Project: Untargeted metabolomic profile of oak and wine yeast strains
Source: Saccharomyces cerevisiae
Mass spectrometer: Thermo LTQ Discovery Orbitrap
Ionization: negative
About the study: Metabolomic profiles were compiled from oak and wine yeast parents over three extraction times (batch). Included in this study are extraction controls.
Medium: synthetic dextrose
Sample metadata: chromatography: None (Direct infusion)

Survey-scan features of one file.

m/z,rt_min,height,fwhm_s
194.928,0.12,2.3e6,7
227.202,0.12,9.1e5,8
98.956,0.12,4.9e5,8
89.025,0.12,4.2e5,14
655.439,0.12,4.2e5,3
330.851,0.12,3.5e5,6
91.040,0.12,1.8e5,9
171.139,0.12,1.6e5,9
253.217,0.12,1.6e5,6
102.056,0.12,1.0e5,11
256.236,0.12,9.9e4,10
97.960,0.12,8.1e4,6
98.965,0.12,6.6e4,7
332.848,0.12,5.6e4,3
428.817,0.12,5.6e4,4
218.905,0.12,4.5e4,7
419.580,0.12,3.9e4,5
196.932,0.12,3.8e4,4
655.066,0.13,3.5e5,3
655.018,0.13,2.4e5,3
654.871,0.13,1.8e5,3
352.833,0.13,1.3e5,7
234.883,0.13,8.9e4,9
163.751,0.13,8.8e4,1
265.148,0.13,6.8e4,9
163.734,0.13,6.2e4,3
72.790,0.13,3.2e4,3
655.717,0.14,2.6e5,2
299.259,0.14,6.1e4,10
81.953,0.14,3.9e4,6
79.958,0.14,1.0e6,7
655.428,0.14,3.4e5,3
312.172,0.14,3.1e4,6
655.906,0.15,3.0e5,3
281.248,0.15,2.7e5,10
655.946,0.15,1.0e5,3
87.009,0.15,9.9e4,12
199.170,0.15,9.7e4,7
297.153,0.15,9.2e4,6
370.804,0.15,8.1e4,8
656.160,0.15,7.9e4,4
72.865,0.15,6.4e4,11
143.108,0.15,5.3e4,23
71.014,0.16,2.2e5,8
326.599,0.16,2.1e5,8
59.014,0.16,1.7e5,10
195.634,0.16,4.8e4,6
655.367,0.17,1.5e5,4
163.875,0.17,1.0e5,7
466.774,0.17,7.7e4,6
356.970,0.17,2.9e4,6
232.883,0.18,2.4e6,9
368.807,0.18,4.2e5,8
655.506,0.18,3.1e5,9
196.923,0.18,1.9e5,7
234.878,0.18,1.6e5,7
504.729,0.18,1.2e5,7
163.897,0.18,7.0e4,14
72.836,0.18,5.2e4,8
339.200,0.18,4.9e4,9
88.041,0.18,3.8e4,6
194.937,0.18,5.9e5,10
96.970,0.18,4.9e5,13
655.616,0.18,4.0e5,3
326.620,0.18,1.9e5,2
163.906,0.18,1.3e5,3
272.056,0.18,8.8e4,5
254.958,0.18,8.3e4,13
163.944,0.18,7.4e4,9
163.894,0.18,7.0e4,3
72.880,0.18,4.5e4,13
163.825,0.18,3.6e4,2
326.611,0.19,2.0e5,5
163.932,0.19,1.1e5,8
699.660,0.19,4.2e4,6
279.019,0.19,3.0e4,3
163.917,0.20,1.2e5,6
72.842,0.20,5.8e4,11
116.072,0.20,5.0e4,14
233.883,0.20,4.2e4,6
111.009,0.20,3.5e4,9
655.849,0.21,3.9e5,2
326.593,0.21,1.9e5,3
119.035,0.21,1.4e5,14
163.987,0.21,1.1e5,5
163.977,0.21,8.5e4,12
164.015,0.21,7.3e4,10
72.872,0.21,7.2e4,8
656.279,0.21,4.5e4,5
72.902,0.21,4.5e4,8
289.033,0.21,3.9e4,4
326.575,0.21,3.6e4,6
277.023,0.22,5.9e5,5
232.893,0.22,2.9e5,10
314.979,0.22,2.5e5,13
132.030,0.22,1.1e5,5
163.947,0.22,1.0e5,3
326.585,0.22,8.2e4,8
72.867,0.22,6.9e4,3
406.762,0.22,6.7e4,6
72.876,0.22,5.8e4,5
216.919,0.22,4.2e4,7
229.012,0.22,3.6e4,9
495.042,0.22,2.0e5,12
206.937,0.22,9.3e4,10
184.002,0.22,6.7e4,9
215.033,0.22,5.1e4,11
310.012,0.22,4.7e4,10
232.902,0.22,4.6e4,10
280.985,0.22,4.3e4,6
115.077,0.22,3.4e4,3
179.056,0.23,5.9e5,15
277.033,0.23,4.2e5,7
655.918,0.23,3.2e5,6
655.967,0.23,3.1e5,7
145.062,0.23,2.8e5,14
450.902,0.23,1.8e5,7
224.948,0.23,1.3e5,12
270.839,0.23,1.2e5,8
163.995,0.23,8.8e4,4
656.292,0.23,8.6e4,3
164.010,0.23,8.6e4,2
72.886,0.23,6.9e4,6
72.896,0.23,6.2e4,3
164.031,0.23,6.1e4,4
354.152,0.23,5.6e4,7
72.869,0.23,5.3e4,6
281.969,0.23,3.7e4,5
72.923,0.23,2.3e4,3
146.046,0.24,3.9e5,11
655.927,0.24,3.2e5,4
359.119,0.24,3.0e5,8
326.620,0.24,2.0e5,2
174.089,0.24,1.7e5,7
325.125,0.24,9.7e4,5
164.035,0.24,9.4e4,3
168.991,0.24,8.7e4,10
397.075,0.24,7.0e4,7
338.989,0.24,6.3e4,9
72.878,0.24,6.0e4,15
131.035,0.24,5.8e4,15
72.889,0.24,5.1e4,5
164.050,0.24,3.9e4,5
72.915,0.24,3.9e4,3
319.925,0.24,3.7e4,6
115.040,0.24,3.6e4,4
183.018,0.24,3.3e4,10
254.865,0.24,2.9e4,4
655.879,0.25,4.1e5,4
134.916,0.25,2.2e5,13
163.971,0.25,1.1e5,3
656.226,0.25,8.8e4,4
164.004,0.25,8.0e4,4
72.882,0.25,7.1e4,5
72.884,0.25,6.3e4,3
72.904,0.25,5.4e4,4
72.899,0.25,4.6e4,7
308.795,0.25,4.4e4,7
326.109,0.25,4.3e4,3
485.833,0.25,4.1e4,3
72.868,0.25,4.0e4,3
337.054,0.25,3.4e4,3
72.917,0.25,3.0e4,3
93.035,0.25,2.6e4,12
656.005,0.26,3.0e5,5
143.035,0.26,1.3e5,15
72.894,0.26,4.5e4,3
655.953,0.26,2.3e5,1
326.607,0.26,2.1e5,8
656.204,0.26,1.6e5,3
164.041,0.26,6.3e4,4
72.899,0.26,5.2e4,4
270.849,0.26,4.7e4,9
699.594,0.26,4.6e4,4
164.064,0.26,3.2e4,5
655.756,0.27,3.2e5,6
156.991,0.27,1.2e5,9
163.959,0.27,8.9e4,13
194.947,0.27,8.7e4,10
352.936,0.27,7.7e4,11
532.997,0.27,4.4e4,5
376.945,0.27,3.4e4,4
170.970,0.27,3.3e4,5
356.934,0.27,3.2e4,2
129.019,0.27,2.9e4,4
336.961,0.27,2.6e4,5
114.981,0.27,2.2e4,3
655.562,0.28,4.0e5,3
163.918,0.28,1.1e5,4
217.012,0.28,1.1e5,9
158.970,0.28,9.1e4,11
72.825,0.28,6.7e4,20
419.551,0.28,3.9e4,11
87.288,0.28,3.3e4,23
655.305,0.29,2.0e5,4
163.883,0.29,6.7e4,6
163.852,0.29,6.1e4,4
314.988,0.29,5.8e4,5
163.839,0.29,4.9e4,4
72.818,0.29,4.8e4,2
72.807,0.29,3.6e4,2
163.816,0.29,3.3e4,3
655.383,0.30,2.0e5,3
655.196,0.30,1.2e5,4
72.833,0.30,8.3e4,5
163.843,0.30,8.2e4,10
72.814,0.30,5.4e4,3
163.806,0.30,4.1e4,3
366.109,0.30,5.7e4,6
83.014,0.30,4.8e4,6
73.030,0.30,4.5e4,5
97.030,0.30,3.7e4,5
118.051,0.30,3.2e4,6
655.473,0.31,3.0e5,4
367.105,0.31,1.9e5,10
59.014,0.31,1.2e5,5
272.828,0.31,7.6e4,11
190.883,0.31,7.5e4,9
261.002,0.31,5.3e4,5
244.893,0.31,4.2e4,9
254.968,0.31,4.2e4,9
115.077,0.31,2.7e4,3
655.950,0.32,2.1e5,3
655.985,0.32,1.5e5,5
656.181,0.32,1.2e5,3
656.122,0.32,9.1e4,3
163.907,0.32,6.7e4,9
163.889,0.32,6.4e4,2
655.128,0.32,6.2e4,5
656.239,0.32,5.7e4,4
655.666,0.33,4.0e5,12
655.908,0.33,3.9e5,4
656.040,0.33,1.6e5,6
163.944,0.33,9.7e4,3
163.913,0.33,9.5e4,6
163.989,0.33,9.1e4,3
72.860,0.33,7.4e4,4
163.979,0.33,6.8e4,4
72.883,0.33,6.4e4,10
72.871,0.33,5.6e4,5
72.884,0.33,4.2e4,2
234.872,0.33,3.9e4,2
655.939,0.34,2.7e5,4
655.968,0.34,2.3e5,2
326.628,0.34,1.9e5,4
326.637,0.34,1.4e5,3
163.967,0.34,8.8e4,9
163.963,0.34,8.1e4,4
72.888,0.34,7.5e4,2
72.866,0.34,7.1e4,4
163.921,0.35,1.1e5,12
72.855,0.35,1.0e5,3
163.910,0.35,1.0e5,14
163.926,0.35,1.0e5,4
163.941,0.35,8.7e4,10
655.683,0.36,4.3e5,6
655.021,0.36,1.0e5,7
654.992,0.36,9.6e4,5
195.636,0.36,6.2e4,3
654.921,0.36,3.8e4,3
164.005,0.36,2.8e4,4
236.861,0.37,3.1e5,10
157.064,0.37,1.9e5,15
163.886,0.37,7.6e4,15
196.962,0.37,7.1e4,10
655.560,0.38,4.5e5,8
159.007,0.38,1.9e5,12
655.170,0.38,1.3e5,5
163.899,0.38,1.2e5,4
116.960,0.38,1.1e5,9
336.817,0.38,9.4e4,10
160.949,0.38,9.3e4,9
238.859,0.38,7.5e4,10
72.825,0.38,6.4e4,8
232.929,0.38,5.4e4,11
292.827,0.38,4.2e4,4
234.882,0.38,4.2e4,6
190.892,0.38,3.2e4,6
72.799,0.38,3.0e4,11
138.942,0.38,2.9e4,4
115.017,0.39,1.4e5,12
655.084,0.39,1.3e5,2
72.821,0.39,9.3e4,6
163.853,0.39,9.1e4,13
163.849,0.39,7.5e4,10
326.578,0.39,7.3e4,5
163.837,0.39,6.7e4,4
163.789,0.39,6.5e4,3
72.802,0.39,5.1e4,14
655.740,0.39,3.0e5,4
655.225,0.39,1.5e5,4
154.916,0.39,6.1e4,14
163.946,0.39,5.0e4,8
163.951,0.40,9.5e4,4
195.638,0.40,6.2e4,13
163.964,0.40,6.1e4,3
72.884,0.40,4.1e4,9
81.653,0.40,2.5e4,3
655.519,0.41,4.6e5,3
655.394,0.41,3.8e5,6
198.905,0.41,1.4e5,10
163.845,0.41,7.6e4,13
679.511,0.41,4.9e4,4
72.816,0.41,4.4e4,9
656.026,0.42,1.1e5,4
163.968,0.42,7.1e4,2
163.928,0.42,6.4e4,8
72.877,0.42,6.4e4,2
163.977,0.42,5.7e4,3
72.889,0.42,5.6e4,3
72.879,0.42,5.1e4,5
326.622,0.42,4.9e4,6
72.870,0.42,3.8e4,3
72.891,0.42,3.6e4,5
356.972,0.42,3.3e4,6
655.185,0.43,1.3e5,5
72.871,0.43,6.5e4,9
163.833,0.43,6.4e4,11
220.887,0.43,1.5e5,12
163.889,0.43,9.6e4,7
72.833,0.43,7.5e4,16
656.527,0.43,3.3e4,3
87.288,0.43,3.0e4,11
654.936,0.44,6.6e4,6
485.876,0.44,4.8e4,7
217.012,0.44,2.9e4,4
326.635,0.45,5.6e4,3
182.931,0.45,4.2e4,10
654.955,0.45,3.9e4,5
73.030,0.45,3.9e4,12
171.139,0.45,3.1e4,8
655.689,0.46,3.1e5,9
72.822,0.46,6.0e4,9
91.040,0.46,3.0e4,4
163.871,0.47,1.0e5,8
72.836,0.47,5.8e4,20
72.807,0.47,5.2e4,12
81.651,0.47,2.4e4,2
656.045,0.47,1.2e5,5
656.085,0.47,7.8e4,4
94.981,0.47,3.1e4,4
163.934,0.48,1.3e5,4
655.148,0.49,2.0e5,7
59.050,0.50,2.7e5,16
654.926,0.50,1.6e5,1
655.055,0.50,1.2e5,7
654.679,0.50,6.9e4,3
395.247,0.50,3.6e4,5
72.769,0.50,3.1e4,5
655.382,0.51,5.2e5,2
163.828,0.51,1.3e5,2
72.809,0.51,8.8e4,2
72.813,0.51,8.5e4,2
163.797,0.51,8.3e4,6
163.838,0.51,8.3e4,9
163.859,0.51,7.7e4,3
72.825,0.51,7.2e4,10
163.792,0.51,6.2e4,7
679.615,0.51,5.7e4,4
654.999,0.51,5.6e4,6
163.821,0.51,5.4e4,7
72.796,0.51,4.7e4,7
72.805,0.51,4.2e4,13
163.779,0.51,3.5e4,4
163.833,0.51,6.5e4,2
72.816,0.51,5.9e4,17
72.817,0.51,5.8e4,4
485.863,0.51,4.7e4,8
419.560,0.51,3.2e4,3
655.274,0.52,3.7e5,7
655.103,0.52,1.8e5,6
655.126,0.52,1.6e5,7
163.868,0.52,6.8e4,4
72.799,0.52,5.7e4,7
699.648,0.52,4.3e4,6
326.551,0.52,3.6e4,5
326.598,0.53,2.0e5,6
655.819,0.53,1.5e5,2
679.595,0.53,4.9e4,5
199.170,0.53,2.5e4,6
163.814,0.54,7.7e4,15
655.933,0.55,2.0e5,2
163.929,0.55,9.4e4,3
656.217,0.55,8.1e4,3
72.885,0.55,4.3e4,2
163.966,0.55,4.2e4,5
72.890,0.55,4.0e4,2
163.863,0.55,1.1e5,7
97.030,0.55,2.9e4,4
655.655,0.56,2.6e5,4
785.585,0.56,4.9e4,12
655.740,0.57,2.4e5,1
163.881,0.57,8.0e4,11
679.601,0.57,4.9e4,3
337.205,0.57,4.6e4,12
163.810,0.58,9.8e4,10
72.807,0.58,8.3e4,6
163.834,0.58,7.9e4,5
72.809,0.58,7.5e4,3
72.819,0.58,5.4e4,11
